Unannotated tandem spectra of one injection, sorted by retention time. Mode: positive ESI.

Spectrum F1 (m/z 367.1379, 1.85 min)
top (above 70% of base peak) at m/z 367.139.
high (30-70%) at m/z 263.122.
mid (10-30%) at m/z 127.001 167.069 264.123.
low (below 10%) at m/z 127.042 132.089 161.130 207.059 235.094 261.056 261.148 263.839 269.002 330.261 365.132.

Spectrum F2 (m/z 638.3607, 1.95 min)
top (above 70% of base peak) at m/z 459.281 638.366.
high (30-70%) at m/z 133.085 636.310.
mid (10-30%) at m/z 89.055 371.238 460.282.
low (below 10%) at m/z 221.149 372.182 372.222 421.801 432.365 459.196 459.231 463.016 546.144 548.070 583.174.

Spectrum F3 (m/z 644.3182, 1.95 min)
top (above 70% of base peak) at m/z 644.321.
high (30-70%) at m/z 481.265.
mid (10-30%) at m/z 173.046 213.140 285.138 354.135 366.964 393.214 394.212 425.908 491.095 557.128 558.189 561.148 597.274 598.278 641.259 642.139.

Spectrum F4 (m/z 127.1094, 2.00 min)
top (above 70% of base peak) at m/z 109.099 127.109.
mid (10-30%) at m/z 84.956.
low (below 10%) at m/z 102.963 109.025.

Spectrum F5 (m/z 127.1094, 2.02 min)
top (above 70% of base peak) at m/z 109.099 127.110.
low (below 10%) at m/z 84.951 110.098 124.046.

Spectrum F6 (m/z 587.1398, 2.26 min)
top (above 70% of base peak) at m/z 587.142.
mid (10-30%) at m/z 437.077 455.100.
low (below 10%) at m/z 383.083 397.099 415.102 438.088 443.072 445.146 456.097 489.072 518.093 541.271 565.170 581.729 584.126 584.185 585.196.

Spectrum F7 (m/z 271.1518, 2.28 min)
top (above 70% of base peak) at m/z 271.151.
mid (10-30%) at m/z 247.090.
low (below 10%) at m/z 81.063 131.034 148.087 161.066 161.129 201.079 202.810 223.024 230.079 252.096.

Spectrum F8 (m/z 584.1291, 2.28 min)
top (above 70% of base peak) at m/z 115.039 161.019 200.178 321.154 353.100 363.676 417.043 451.009 455.099 584.122.
high (30-70%) at m/z 192.068 228.125 377.044 385.192 425.205 447.015 460.562 467.118.

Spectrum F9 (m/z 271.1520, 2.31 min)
top (above 70% of base peak) at m/z 271.152.
mid (10-30%) at m/z 247.085.
low (below 10%) at m/z 158.997 162.016 177.980 196.948 207.118 207.141 218.033 220.017 222.058 231.099 232.034 235.989 247.018 251.215 252.096 266.000.

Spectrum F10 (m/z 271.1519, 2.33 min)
top (above 70% of base peak) at m/z 271.152.
low (below 10%) at m/z 107.085 115.068 120.975 127.064 148.077 151.978 158.997 160.976 178.084 183.035 219.089 243.089 252.090.

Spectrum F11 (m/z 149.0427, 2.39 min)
top (above 70% of base peak) at m/z 149.044.
mid (10-30%) at m/z 91.056 116.928 133.017.

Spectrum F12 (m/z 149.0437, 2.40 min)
top (above 70% of base peak) at m/z 149.042.
mid (10-30%) at m/z 133.002 137.570.

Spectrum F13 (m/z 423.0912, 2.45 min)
top (above 70% of base peak) at m/z 423.094.
mid (10-30%) at m/z 379.096.
low (below 10%) at m/z 109.025 139.036 153.005 174.026 229.100 263.128 271.052 313.043 324.066 329.091 335.026 336.855 380.101 387.967 406.176 421.178.

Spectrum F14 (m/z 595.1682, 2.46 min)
top (above 70% of base peak) at m/z 343.084.
high (30-70%) at m/z 313.066 463.126 595.171.
mid (10-30%) at m/z 167.063 224.080 269.069 273.096 328.066 335.979 339.029 344.083 353.100 367.081 375.102 381.107 432.043 445.107.

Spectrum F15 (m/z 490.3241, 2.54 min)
top (above 70% of base peak) at m/z 473.297 490.326.
high (30-70%) at m/z 474.303.
mid (10-30%) at m/z 133.083 221.138.
low (below 10%) at m/z 86.029 87.051 169.114 177.111 207.053 246.983 307.151 344.984 372.127 396.059 399.669 429.277 476.298.

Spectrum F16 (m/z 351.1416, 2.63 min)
top (above 70% of base peak) at m/z 247.132 351.145.
high (30-70%) at m/z 265.147.
mid (10-30%) at m/z 126.998 129.012 261.060.
low (below 10%) at m/z 117.087 127.044 175.034 181.103 183.073 209.059 294.262 305.091 311.115 349.166.

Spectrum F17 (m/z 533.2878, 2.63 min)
top (above 70% of base peak) at m/z 533.287.
mid (10-30%) at m/z 234.992.
low (below 10%) at m/z 149.087 159.065 161.074 165.097 211.097 214.991 223.061 224.083 243.966 267.211 318.133 347.171 394.152 401.052 445.085 455.177.

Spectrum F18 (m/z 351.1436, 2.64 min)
top (above 70% of base peak) at m/z 247.131 351.143.
mid (10-30%) at m/z 126.997 248.134 271.058.
low (below 10%) at m/z 81.067 129.002 145.014 227.041 237.028 245.033 251.146 265.137 277.020 283.098 319.052 327.069 349.174.

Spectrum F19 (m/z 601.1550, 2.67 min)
top (above 70% of base peak) at m/z 601.161.
mid (10-30%) at m/z 185.042 271.062 294.041 333.169 428.142.
low (below 10%) at m/z 157.097 237.004 248.917 377.093 378.119 388.186 405.273 422.267 455.066 472.218 492.593 506.869.

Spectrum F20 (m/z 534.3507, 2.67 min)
top (above 70% of base peak) at m/z 534.355.
high (30-70%) at m/z 517.325 518.329.
mid (10-30%) at m/z 89.055 90.057 103.067 147.103 191.125 265.157 275.084 322.061.
low (below 10%) at m/z 119.082 123.078 125.086 186.133 305.252 422.092 519.329.

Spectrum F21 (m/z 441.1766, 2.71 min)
top (above 70% of base peak) at m/z 441.177.
high (30-70%) at m/z 439.218.
mid (10-30%) at m/z 157.993 177.056 201.033 266.945 289.051 302.987 353.150 387.040 402.374 406.983.
low (below 10%) at m/z 197.043 277.127 338.878 398.193 422.153.

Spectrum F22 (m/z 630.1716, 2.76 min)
top (above 70% of base peak) at m/z 303.087.
high (30-70%) at m/z 476.115.
mid (10-30%) at m/z 153.017 177.052 304.089 449.143 465.139 630.169.
low (below 10%) at m/z 85.022 129.052 147.062 331.096 345.098 377.052 431.136 466.148 477.121 611.198.

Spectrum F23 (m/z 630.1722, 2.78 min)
top (above 70% of base peak) at m/z 303.087.
high (30-70%) at m/z 476.116.
mid (10-30%) at m/z 153.015 177.051 304.091 449.145 465.138 630.177.
low (below 10%) at m/z 85.025 129.053 147.063 263.058 331.103 377.055 395.067 466.142 477.118 611.198.

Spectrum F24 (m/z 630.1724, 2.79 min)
top (above 70% of base peak) at m/z 303.089.
mid (10-30%) at m/z 85.024 129.050 153.017 177.057 304.083 331.098 345.092 449.147 465.149 476.120 611.214 630.167.
low (below 10%) at m/z 151.075 304.112 413.126 476.088 477.106.

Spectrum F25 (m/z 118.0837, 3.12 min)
top (above 70% of base peak) at m/z 118.082.

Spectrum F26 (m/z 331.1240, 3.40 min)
top (above 70% of base peak) at m/z 331.121.
high (30-70%) at m/z 250.098.
mid (10-30%) at m/z 79.050 124.983 156.036 178.077 200.941 236.971 255.910 299.059.
low (below 10%) at m/z 135.001 149.063 158.992 299.118 307.150 311.291 322.101 329.184.

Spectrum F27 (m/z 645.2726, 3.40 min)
top (above 70% of base peak) at m/z 645.272.
mid (10-30%) at m/z 354.087 460.274 595.706 601.715.
low (below 10%) at m/z 148.079 176.068 208.073 280.043 324.345 344.105 384.350 484.224 494.198 527.001 587.628 601.058 642.384.

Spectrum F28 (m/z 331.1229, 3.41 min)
top (above 70% of base peak) at m/z 331.127.
high (30-70%) at m/z 149.061.
mid (10-30%) at m/z 177.056 329.208.
low (below 10%) at m/z 132.005 132.927 161.126 174.157 191.016 203.020 210.107 215.063 250.090 274.928 281.089 282.111 307.971 312.070.

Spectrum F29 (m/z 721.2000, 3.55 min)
top (above 70% of base peak) at m/z 207.066.
mid (10-30%) at m/z 119.046 175.036 177.050 243.115.
low (below 10%) at m/z 77.032 147.039 166.145 180.070 213.121 258.086 265.064 302.049 423.135 430.200 573.090 648.608 717.392.

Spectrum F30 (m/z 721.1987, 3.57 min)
top (above 70% of base peak) at m/z 207.064.
mid (10-30%) at m/z 175.041 208.066.
low (below 10%) at m/z 127.034 147.041 177.051 184.046 311.947 338.081 341.064 369.113 378.934 413.126 427.148 559.049 573.242 646.237 681.216.

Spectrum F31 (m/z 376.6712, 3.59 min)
top (above 70% of base peak) at m/z 376.671.
high (30-70%) at m/z 354.655.
mid (10-30%) at m/z 340.664.
low (below 10%) at m/z 138.022 231.015 253.077 297.113 329.806 352.147 354.031 354.958 369.214.

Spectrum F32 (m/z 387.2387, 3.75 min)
top (above 70% of base peak) at m/z 387.235.
low (below 10%) at m/z 83.082 161.029 169.028 268.941 269.134 288.935 292.905 296.963 303.045 320.004 324.044 330.956 357.819 368.733 370.177 375.024.

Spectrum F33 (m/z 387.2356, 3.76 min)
top (above 70% of base peak) at m/z 387.237.
low (below 10%) at m/z 164.125 168.857 219.062 255.067 309.204 319.943 324.929 332.940 340.982 343.027 360.104.

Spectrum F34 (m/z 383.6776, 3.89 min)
top (above 70% of base peak) at m/z 383.679.
low (below 10%) at m/z 153.078 161.044 182.008 210.065 221.099 232.095 265.135 275.083 303.997 307.165 313.142 326.167 359.116 368.680 369.181 374.671 375.175.

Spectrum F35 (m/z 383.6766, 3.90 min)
top (above 70% of base peak) at m/z 383.679.
mid (10-30%) at m/z 374.678.
low (below 10%) at m/z 79.048 156.022 160.060 203.017 227.105 243.060 262.043 263.109 275.124 279.145 298.068 298.151 369.679 375.165 375.189 375.672.

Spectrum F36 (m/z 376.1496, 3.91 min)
top (above 70% of base peak) at m/z 376.149.
high (30-70%) at m/z 130.064.
mid (10-30%) at m/z 130.112 167.036 175.112 177.104 204.073 204.106 215.046 231.062 246.093 276.951 288.986 298.122 325.117 353.185 367.146 372.081.

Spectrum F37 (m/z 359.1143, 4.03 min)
top (above 70% of base peak) at m/z 359.115.
mid (10-30%) at m/z 298.085 326.080.
low (below 10%) at m/z 147.025 162.070 165.052 213.061 231.071 270.090 282.048 289.319 299.088 312.057 326.036 343.083 343.197 344.092 346.088.

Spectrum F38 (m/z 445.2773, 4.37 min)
top (above 70% of base peak) at m/z 445.281.
low (below 10%) at m/z 80.941 99.981 164.110 175.019 187.100 224.132 239.056 268.953 282.025 306.949 342.098 346.902 354.881 373.214 396.893 425.291 426.319.

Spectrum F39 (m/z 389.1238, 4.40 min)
top (above 70% of base peak) at m/z 389.126.
high (30-70%) at m/z 359.070.
mid (10-30%) at m/z 316.058 331.083 341.074 374.103.
low (below 10%) at m/z 163.077 167.052 193.002 270.904 330.921 355.083 359.143 360.088 361.235 371.171 372.227 387.246.

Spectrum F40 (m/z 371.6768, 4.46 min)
top (above 70% of base peak) at m/z 371.675.
mid (10-30%) at m/z 196.955 198.050 233.113.
low (below 10%) at m/z 156.991 166.977 168.066 174.884 186.934 195.126 206.928 230.097 246.860 260.926 261.119 270.976 328.152 335.257.

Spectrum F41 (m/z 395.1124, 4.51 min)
top (above 70% of base peak) at m/z 395.114.
mid (10-30%) at m/z 271.212.
low (below 10%) at m/z 80.941 97.023 115.033 127.035 248.942 269.004 352.033 367.072 371.888 393.201.

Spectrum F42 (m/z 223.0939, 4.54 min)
top (above 70% of base peak) at m/z 223.096.
mid (10-30%) at m/z 167.022.
low (below 10%) at m/z 98.970 130.999 149.027 159.964 182.984 195.134 198.949 198.970 199.994 202.952.

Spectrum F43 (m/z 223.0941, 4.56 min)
top (above 70% of base peak) at m/z 223.097.
mid (10-30%) at m/z 177.025.
low (below 10%) at m/z 83.081 89.058 121.095 150.898 165.134 179.051.

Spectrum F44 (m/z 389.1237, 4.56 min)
top (above 70% of base peak) at m/z 359.079 389.128.
mid (10-30%) at m/z 148.055 183.031 183.075 225.984 248.999 285.999 374.102.
low (below 10%) at m/z 182.088 197.061 217.914 245.028 296.979 300.930 325.002 331.099 337.894.

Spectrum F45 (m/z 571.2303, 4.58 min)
top (above 70% of base peak) at m/z 571.229.
high (30-70%) at m/z 159.115 323.176.
mid (10-30%) at m/z 118.071 160.124 526.506 527.007 569.295.
low (below 10%) at m/z 117.056 149.012 159.084 202.148 213.085 234.910 305.166 371.146 372.972 468.091.

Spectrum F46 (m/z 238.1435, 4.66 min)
top (above 70% of base peak) at m/z 238.146.
high (30-70%) at m/z 178.122.
mid (10-30%) at m/z 179.123.
low (below 10%) at m/z 163.060 180.120 197.032 223.097.

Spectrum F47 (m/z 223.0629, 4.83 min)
top (above 70% of base peak) at m/z 223.060.
high (30-70%) at m/z 198.958 201.058.
mid (10-30%) at m/z 105.033 155.028 169.024 183.957 186.990 200.966 208.035 214.988.

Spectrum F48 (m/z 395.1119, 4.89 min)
top (above 70% of base peak) at m/z 395.114.
mid (10-30%) at m/z 213.034 324.123 339.861 365.180.
low (below 10%) at m/z 125.091 130.999 232.049 290.955 306.756 319.168 337.098 363.086 365.051 365.077 380.073 393.182 393.217.

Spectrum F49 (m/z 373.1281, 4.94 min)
top (above 70% of base peak) at m/z 373.132.
high (30-70%) at m/z 211.061.
mid (10-30%) at m/z 327.048 339.087 343.082 357.101 358.101.
low (below 10%) at m/z 163.070 196.042 211.954 212.063 231.058 280.043 299.070 301.031 311.086 315.929 324.050.

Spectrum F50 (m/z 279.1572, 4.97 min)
top (above 70% of base peak) at m/z 279.160.
mid (10-30%) at m/z 237.055 238.140 239.091 251.077 253.256 272.963 277.203.
low (below 10%) at m/z 215.010 220.904 230.911 250.883 252.089 261.057.

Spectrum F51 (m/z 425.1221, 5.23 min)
top (above 70% of base peak) at m/z 425.126.
mid (10-30%) at m/z 395.078.
low (below 10%) at m/z 121.051 133.084 162.996 263.894 312.882 313.192 331.076 373.100 373.932 374.868 396.076 402.075 405.002 410.106 416.872 423.266.

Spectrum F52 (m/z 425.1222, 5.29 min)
top (above 70% of base peak) at m/z 425.124.
mid (10-30%) at m/z 395.075.
low (below 10%) at m/z 280.895 283.046 306.992 347.027 355.927 361.014 364.988 365.121 366.108 380.952 384.657 395.173 397.061 410.118 417.736 420.192.

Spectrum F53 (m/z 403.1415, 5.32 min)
top (above 70% of base peak) at m/z 373.096 403.143.
low (below 10%) at m/z 166.018 166.065 177.052 183.025 213.056 229.107 233.061 271.060 327.065 357.071 358.061 373.146 374.105 375.108 387.102 399.836.

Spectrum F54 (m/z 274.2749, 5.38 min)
top (above 70% of base peak) at m/z 274.277.
low (below 10%) at m/z 106.084 107.081 146.976 193.118 204.991 218.991 229.976 233.011 264.071.

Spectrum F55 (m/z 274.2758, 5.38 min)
top (above 70% of base peak) at m/z 274.276.
low (below 10%) at m/z 148.070 148.992 174.104 208.947 212.942 235.940 255.165 256.254 271.306.

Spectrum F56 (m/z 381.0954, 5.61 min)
top (above 70% of base peak) at m/z 381.098.
mid (10-30%) at m/z 379.244.
low (below 10%) at m/z 182.113 204.985 230.852 338.154 338.911 353.332 366.073 377.664.

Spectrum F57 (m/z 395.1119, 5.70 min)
top (above 70% of base peak) at m/z 395.113.
high (30-70%) at m/z 365.065.
low (below 10%) at m/z 89.061 177.107 223.093 261.009 282.179 284.167 287.058 290.007 324.898 326.055 333.023 361.028 366.059 380.119 383.020 393.210.

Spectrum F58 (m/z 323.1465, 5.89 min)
top (above 70% of base peak) at m/z 323.149.
low (below 10%) at m/z 115.071 130.997 163.034 167.021 243.933 246.979 247.088 265.996 274.937 275.109 299.023 303.081 321.119 321.270.

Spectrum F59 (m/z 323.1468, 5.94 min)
top (above 70% of base peak) at m/z 323.150.
mid (10-30%) at m/z 196.092 297.946 321.215.
low (below 10%) at m/z 123.114 139.137 228.978 248.930 275.138 287.195 303.134 319.809.

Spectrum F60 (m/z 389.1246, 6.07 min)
top (above 70% of base peak) at m/z 389.127.
high (30-70%) at m/z 359.079.
mid (10-30%) at m/z 374.107.
low (below 10%) at m/z 163.071 166.062 168.984 215.023 273.037 308.943 328.808 331.084 337.975 341.065 356.097 360.091 371.112 373.098 387.022.

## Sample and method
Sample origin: Citrus sinensis
Mass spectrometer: maXis 4G
Extract: ethanol (100%)
Material: leaf
Data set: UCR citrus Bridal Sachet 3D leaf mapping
